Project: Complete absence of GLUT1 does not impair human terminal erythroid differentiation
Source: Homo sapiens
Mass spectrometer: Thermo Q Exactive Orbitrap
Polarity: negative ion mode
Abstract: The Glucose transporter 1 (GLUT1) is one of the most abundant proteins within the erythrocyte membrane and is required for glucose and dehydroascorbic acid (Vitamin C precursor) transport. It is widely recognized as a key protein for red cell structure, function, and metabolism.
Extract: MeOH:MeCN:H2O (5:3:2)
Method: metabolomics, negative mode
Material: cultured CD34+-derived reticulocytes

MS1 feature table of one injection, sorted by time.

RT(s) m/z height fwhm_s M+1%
224 183.044 3.9e4 5 -
224 743.139 3.8e4 7 -
224 315.893 3.8e4 4 -
224 224.027 3.4e4 9 -
224 253.217 3.3e4 9 -
224 201.112 3.1e4 4 -
224 142.050 2.5e4 7 -
224 225.024 2.4e4 6 -
224 241.217 2.2e4 10 -
224 74.989 1.9e4 7 -
224 130.049 1.7e4 8 -
224 114.055 1.6e4 4 -
224 112.002 1.1e4 6 -
224 144.044 1.1e4 2 -
225 172.993 5.7e4 2 -
225 161.044 4.7e4 4 -
225 73.028 4.3e4 4 -
225 240.058 4.3e4 7 -
225 115.039 4.2e4 4 -
225 129.054 4.0e4 15 -
225 144.922 3.8e4 4 -
225 121.942 3.7e4 2 -
225 174.886 3.6e4 5 -
225 176.894 3.5e4 8 -
225 104.952 3.3e4 2 -
225 201.905 3.0e4 4 -
225 142.974 3.0e4 4 -
225 128.958 2.7e4 4 -
225 101.023 2.6e4 10 -
225 185.060 2.4e4 6 -
225 101.932 2.3e4 3 -
225 190.014 2.1e4 7 -
225 161.034 1.9e4 4 -
225 213.185 1.6e4 4 -
225 940.982 1.6e4 2 -
225 113.925 1.6e4 2 -
225 122.023 1.4e4 9 -
225 163.002 1.4e4 4 -
225 72.991 5.8e4 5 -
225 157.086 5.2e4 8 -
225 111.018 4.9e4 8 -
225 227.201 4.7e4 8 -
225 234.920 4.4e4 4 -
225 130.086 3.9e4 4 -
225 88.039 3.7e4 4 -
225 115.075 3.4e4 6 -
225 199.169 2.9e4 8 -
225 278.184 2.7e4 7 -
225 242.176 2.4e4 6 -
225 153.867 2.1e4 3 -
225 131.070 2.1e4 10 -
225 71.012 1.8e4 14 -
225 160.024 1.8e4 3 -
225 129.018 1.7e4 6 -
225 163.060 1.7e4 7 -
225 156.065 1.6e4 9 -
225 100.002 1.5e4 3 -
225 471.262 1.5e4 2 -
225 118.028 1.5e4 5 -
225 169.065 1.4e4 7 -
225 192.926 1.4e4 3 -
225 115.002 1.4e4 6 -
225 176.883 1.4e4 4 -
225 135.044 1.1e4 2 -
225 229.144 1.1e4 3 -
225 418.810 5.7e4 2 -
225 123.901 5.1e4 5 -
225 242.903 4.7e4 2 -
225 436.820 4.5e4 2 -
225 483.262 4.3e4 3 61
225 100.966 4.2e4 2 -
225 119.923 4.0e4 2 -
225 301.907 3.6e4 3 -
225 322.876 3.4e4 2 -
225 116.971 3.2e4 6 -
225 438.817 3.1e4 2 -
225 144.973 3.0e4 2 -
225 204.941 2.9e4 2 -
225 482.254 2.8e4 2 -
225 241.907 2.7e4 2 -
225 155.000 2.6e4 7 -
225 744.140 2.5e4 7 -
225 148.990 2.3e4 2 -
225 185.117 2.1e4 8 -
225 299.878 1.7e4 2 -
225 151.039 1.6e4 8 -
225 74.023 1.5e4 5 -
225 159.101 1.5e4 10 -
225 164.070 1.3e4 4 -
225 221.081 1.1e4 4 -
226 378.851 4.9e4 2 -
226 156.942 4.6e4 4 -
226 131.016 4.5e4 3 -
226 103.002 4.4e4 4 -
226 85.006 4.2e4 2 -
226 358.844 4.0e4 2 -
226 380.847 3.9e4 2 -
226 154.917 3.8e4 2 -
226 226.942 3.4e4 2 -
226 317.889 3.2e4 5 -
226 306.076 3.1e4 4 -
226 216.909 2.9e4 2 -
226 461.116 2.7e4 7 -
226 132.029 2.0e4 7 -
226 203.944 2.0e4 3 -
226 141.981 1.8e4 5 -
226 282.918 1.8e4 2 -
226 444.333 1.8e4 2 -
226 294.896 1.7e4 3 -
226 199.133 1.7e4 3 -
226 125.899 1.6e4 4 -
226 103.038 1.6e4 5 -
226 285.914 1.5e4 2 -
226 199.953 1.5e4 11 -
226 220.955 1.4e4 4 -
226 182.936 1.3e4 2 -
226 254.961 1.3e4 3 -
226 438.298 1.2e4 2 -
226 143.977 1.2e4 2 -
226 260.917 1.0e4 10 -
226 162.887 5.0e4 2 -
226 292.900 4.7e4 3 -
226 338.795 4.7e4 4 -
226 161.888 4.7e4 2 -
226 376.856 4.4e4 3 27
226 201.948 4.2e4 4 -
226 180.858 4.1e4 2 -
226 158.889 3.9e4 2 -
226 318.858 3.3e4 4 -
226 163.889 3.0e4 2 -
226 179.943 2.9e4 2 -
226 166.890 2.7e4 2 -
226 242.866 2.6e4 2 -
226 177.859 2.5e4 2 -
226 78.964 2.5e4 3 -
226 299.044 2.4e4 11 -
226 177.948 2.3e4 4 -
226 173.956 1.9e4 9 -
226 194.926 1.9e4 2 -
226 342.885 1.8e4 2 -
226 213.149 1.8e4 3 -
226 434.825 1.8e4 3 -
226 256.922 1.7e4 3 -
226 320.827 1.7e4 2 -
226 202.902 1.6e4 2 -
226 218.852 1.6e4 11 -
226 112.936 1.5e4 4 -
226 111.007 1.5e4 6 -
226 182.860 1.5e4 2 -
226 193.854 1.2e4 2 -
226 182.856 1.1e4 3 -
227 352.856 5.7e4 5 28
227 317.922 4.6e4 3 -
227 337.796 4.3e4 3 -
227 299.911 3.6e4 3 -
227 212.926 3.5e4 3 -
227 334.797 3.4e4 4 -
227 174.860 2.9e4 3 -
227 339.796 2.8e4 4 -
227 160.888 2.8e4 2 -
227 374.860 2.7e4 3 -
227 336.795 2.7e4 3 -
227 314.894 2.6e4 3 -
227 133.013 2.3e4 5 -
227 540.330 2.0e4 2 -
227 140.982 2.0e4 9 -
227 269.212 1.9e4 10 -
227 204.903 1.9e4 3 -
227 306.857 1.8e4 4 -
227 296.883 1.8e4 3 -
227 320.062 1.7e4 3 -
227 299.098 1.7e4 11 -
227 364.226 1.7e4 3 -
227 302.052 1.6e4 3 -
227 319.918 1.6e4 3 -
227 460.244 1.6e4 3 -
227 221.066 1.5e4 14 -
227 179.859 1.5e4 2 -
227 274.889 1.5e4 2 -
227 350.210 1.4e4 3 -
227 452.174 1.4e4 3 -
227 275.879 1.4e4 5 -
227 209.892 1.3e4 3 -
227 254.865 1.1e4 6 -
227 306.990 1.0e4 2 -
227 260.818 8.9e3 6 -
227 478.166 5.3e4 3 31
227 171.138 3.1e4 7 -
227 346.056 2.3e4 6 -
227 394.302 2.2e4 5 -
227 436.200 2.2e4 3 -
227 310.855 2.2e4 3 -
227 398.824 1.9e4 3 -
227 309.856 1.8e4 4 -
227 249.876 1.6e4 4 -
227 99.970 1.5e4 3 -
227 446.228 1.5e4 3 -
227 95.979 1.5e4 8 -
227 256.865 1.3e4 4 -
227 482.214 1.3e4 2 -
227 336.482 1.3e4 3 -
227 400.223 1.3e4 2 -
227 314.858 1.1e4 2 -
227 312.339 1.1e4 2 -
227 274.353 4.5e4 6 -
227 158.924 3.5e4 9 -
227 312.856 2.9e4 3 -
227 478.790 1.5e4 7 -
227 353.827 1.3e4 5 -
227 258.881 1.2e4 5 -
227 168.998 1.1e4 7 -
227 527.970 1.0e4 17 -
227 673.971 1.0e4 4 -
227 253.866 9.3e3 4 -
227 549.712 8.6e3 7 -
228 240.076 1.8e4 18 -
228 269.855 1.2e4 5 -
228 134.914 1.1e4 4 -
228 265.347 8.3e3 5 -
228 191.019 4.8e4 10 -
228 154.974 1.5e4 9 -
228 543.944 9.2e3 7 -
228 150.001 6.3e3 5 -
229 166.974 5.1e4 7 -
229 392.257 3.1e4 3 -
229 302.908 2.0e4 9 -
229 154.883 2.0e4 9 -
229 358.837 1.6e4 6 -
229 364.877 1.4e4 8 -
229 480.183 1.3e4 3 -
229 438.804 1.2e4 6 -
229 241.870 1.2e4 6 -
229 184.985 1.2e4 10 -
229 218.898 1.0e4 5 -
229 313.844 1.0e4 7 -
229 155.946 8.4e3 5 -
229 175.888 6.6e3 14 -
229 340.827 6.5e3 6 -
229 113.950 6.4e3 5 -
229 353.321 5.8e3 4 -
229 298.865 1.7e4 6 -
229 132.922 1.6e4 10 -
229 276.931 1.6e4 10 -
229 234.369 1.6e4 6 -
229 137.995 1.2e4 8 -
229 123.979 1.2e4 10 -
229 139.974 1.0e4 6 -
229 373.297 8.0e3 7 -
229 257.924 7.7e3 10 -
229 132.945 7.0e3 5 -
229 278.928 6.9e3 8 -
229 76.957 6.5e3 8 -
229 315.848 6.1e3 6 -
230 469.746 2.1e4 7 -
230 338.893 1.5e4 8 -
230 150.888 1.4e4 14 -
230 236.887 1.1e4 13 -
230 389.780 1.1e4 7 -
230 220.887 7.1e3 5 -
230 740.523 5.5e3 4 -
230 215.993 4.7e3 4 -
230 426.022 3.4e4 12 -
230 286.934 3.1e4 9 -
230 118.931 1.9e4 7 -
230 338.848 1.4e4 6 -
230 442.017 1.2e4 6 -
230 338.988 9.6e3 10 -
230 350.860 8.8e3 4 -
230 324.919 8.4e3 6 -
230 325.327 8.2e3 6 -
230 344.918 8.1e3 5 -
230 318.848 7.7e3 8 -
230 336.869 7.5e3 7 -
230 230.942 6.3e3 5 -
230 136.039 5.3e3 7 -
230 655.159 4.5e3 10 -
230 326.916 4.0e3 8 -
231 256.902 3.4e4 10 -
231 258.921 2.9e4 11 -
231 336.898 1.5e4 9 -
231 394.867 1.1e4 10 38
231 324.877 1.1e4 8 -
231 254.809 8.0e3 6 -
231 259.920 6.7e3 7 -
231 316.847 6.0e3 4 -
231 406.272 5.9e3 4 -
231 386.859 5.3e3 10 -
231 172.894 5.2e3 6 -
231 270.888 4.6e3 8 -
232 174.946 5.1e4 8 -
232 178.883 1.9e4 9 -
232 274.872 1.4e4 7 -
232 161.099 1.4e4 9 -
232 154.927 1.2e4 15 -
232 200.942 1.1e4 10 -
232 197.957 1.1e4 9 -
232 222.871 9.2e3 16 -
232 197.894 9.1e3 8 -
232 166.982 9.0e3 10 -
232 234.913 8.3e3 5 -
232 236.902 7.9e3 8 -
232 296.828 7.1e3 9 -
232 240.945 6.2e3 29 -
232 212.849 6.2e3 11 -
232 199.850 5.3e3 7 -
232 170.901 4.8e3 8 -
232 180.889 4.0e3 13 -
232 257.846 3.9e3 12 -
232 136.963 3.8e3 4 -
232 199.946 3.2e3 4 -
232 295.831 1.8e4 11 -
232 273.883 1.7e4 9 -
232 84.027 7.2e3 9 -
232 296.820 6.1e3 7 -
232 292.837 6.0e3 10 -
232 252.924 5.0e3 6 -
233 194.946 4.7e3 8 -
233 254.913 4.5e3 6 -
233 275.935 3.9e3 7 -
233 521.082 3.7e3 14 -
233 123.007 3.2e3 9 -
233 328.920 3.2e3 7 -
233 140.034 3.1e3 5 -
233 276.861 1.0e4 8 -
233 180.951 4.9e3 10 -
233 114.979 4.4e3 3 -
233 393.871 3.8e3 5 -
234 316.779 6.7e3 8 -
234 122.031 4.7e3 12 -
234 116.958 4.2e3 8 -
234 135.049 3.2e3 7 -
234 158.949 5.1e3 5 -
234 216.887 3.6e3 6 -
235 294.831 5.7e4 11 -
235 198.953 3.7e4 11 -
235 238.835 8.2e3 12 -
235 272.894 5.5e3 7 -
235 320.861 5.5e3 10 -
235 180.930 4.6e3 5 -
235 216.928 3.5e3 9 -
235 316.846 3.2e3 4 -
235 234.819 4.0e3 6 -
235 236.877 3.0e3 6 -
236 96.976 3.9e3 16 -
236 156.924 3.8e3 8 -
236 276.895 3.7e3 5 -
236 318.802 3.6e3 4 -
236 72.007 3.5e3 13 -
236 156.929 2.7e3 4 -
236 316.880 2.4e3 4 -
237 256.846 1.6e4 22 -
237 803.105 3.1e3 4 -
237 259.853 2.9e3 5 -
237 596.101 2.9e3 4 -
237 220.936 4.3e3 6 -
237 208.848 3.0e3 3 -
238 162.967 5.2e3 10 -
238 448.004 3.1e3 9 -
238 248.973 3.0e3 2 -
238 581.139 2.1e3 4 -
238 268.860 2.9e3 4 -
239 198.917 9.4e3 14 -
239 278.884 4.8e3 14 -
239 266.942 4.1e3 10 -
239 127.013 2.3e3 7 -
239 156.920 3.3e4 19 -
239 121.028 3.3e4 12 -
239 138.909 3.2e4 20 -
239 164.956 2.0e4 15 -
239 220.913 1.9e4 9 -
239 92.926 1.7e4 7 -
239 74.960 1.6e4 20 -
239 184.915 1.2e4 13 -
239 196.868 1.0e4 9 -
239 178.972 1.0e4 15 -
239 118.931 8.5e3 5 -
239 308.916 5.6e3 8 -
239 278.828 4.8e3 9 -
239 260.848 4.7e3 12 -
239 344.855 3.5e3 6 -
239 200.944 3.3e3 4 -
239 152.938 3.1e3 13 -
239 211.039 2.8e3 9 -
239 166.935 2.7e3 4 -
239 281.801 2.3e3 3 -
240 198.931 6.6e3 8 -
240 143.990 6.4e3 10 -
240 302.916 4.7e3 6 -
240 186.938 4.5e3 6 -
240 266.905 3.4e3 9 -
240 346.859 3.2e3 8 -
240 262.872 3.0e3 8 -
240 264.856 3.0e3 14 -
240 206.967 2.2e3 5 -
240 101.059 2.1e3 8 -
240 178.933 1.0e4 7 -
240 246.898 7.5e3 10 -
240 326.908 6.5e3 14 -
240 328.984 6.3e3 9 -
240 128.003 6.3e3 8 -
